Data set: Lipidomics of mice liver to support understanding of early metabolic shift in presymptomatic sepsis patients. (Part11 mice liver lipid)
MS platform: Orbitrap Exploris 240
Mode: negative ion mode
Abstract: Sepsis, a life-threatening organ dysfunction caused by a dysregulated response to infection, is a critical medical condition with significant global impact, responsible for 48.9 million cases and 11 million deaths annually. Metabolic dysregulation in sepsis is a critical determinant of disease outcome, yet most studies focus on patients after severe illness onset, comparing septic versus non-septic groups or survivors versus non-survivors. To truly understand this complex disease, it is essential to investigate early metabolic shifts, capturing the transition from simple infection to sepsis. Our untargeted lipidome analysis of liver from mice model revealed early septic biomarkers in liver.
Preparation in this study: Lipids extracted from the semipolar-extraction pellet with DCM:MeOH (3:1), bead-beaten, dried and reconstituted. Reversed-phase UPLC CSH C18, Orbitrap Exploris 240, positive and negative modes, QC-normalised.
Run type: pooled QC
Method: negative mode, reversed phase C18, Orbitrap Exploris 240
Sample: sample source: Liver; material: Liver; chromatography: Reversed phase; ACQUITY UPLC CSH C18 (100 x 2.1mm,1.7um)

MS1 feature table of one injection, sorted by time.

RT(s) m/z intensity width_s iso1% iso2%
852 304.914 6.4e5 8 - -
852 1101.192 5.3e5 10 76 36
852 1324.114 5.2e5 5 116 -
852 1334.303 4.9e5 5 132 -
852 201.071 4.6e5 5 - -
852 1424.199 4.3e5 3 88 75
852 679.607 3.7e5 4 - -
852 440.888 3.6e5 6 - -
852 729.177 3.5e5 4 56 -
852 1355.295 3.1e5 3 87 78
852 878.141 2.8e5 4 - -
852 818.159 2.4e5 6 78 -
852 1191.099 2.2e5 6 115 87
852 1389.314 1.5e6 5 - -
852 1367.226 1.4e6 4 66 41
852 298.047 1.4e6 3 - -
852 1348.324 1.1e6 4 104 76
852 203.087 1.1e6 4 - -
852 1099.272 1.0e6 3 83 86
852 1365.216 1.0e6 5 87 -
852 1347.324 8.3e5 5 - -
852 1414.150 6.6e5 3 118 80
852 1401.192 6.5e5 6 - -
852 203.074 5.4e5 5 - -
852 1430.118 4.8e5 21 - -
852 951.233 4.8e5 5 85 102
852 1428.118 4.7e5 24 - -
852 507.121 4.4e5 5 - -
852 671.099 3.6e5 3 - -
852 1447.219 3.4e5 3 87 69
852 1427.112 3.1e5 14 - -
852 1477.121 2.8e5 5 - -
852 227.495 2.6e5 4 - -
852 949.165 2.6e5 7 - -
852 803.195 2.3e5 5 81 -
852 326.903 2.2e5 7 - -
852 1354.304 2.1e5 7 - -
852 1473.125 2.1e5 6 130 -
852 330.837 2.1e5 3 - -
852 1407.180 2.0e5 5 - -
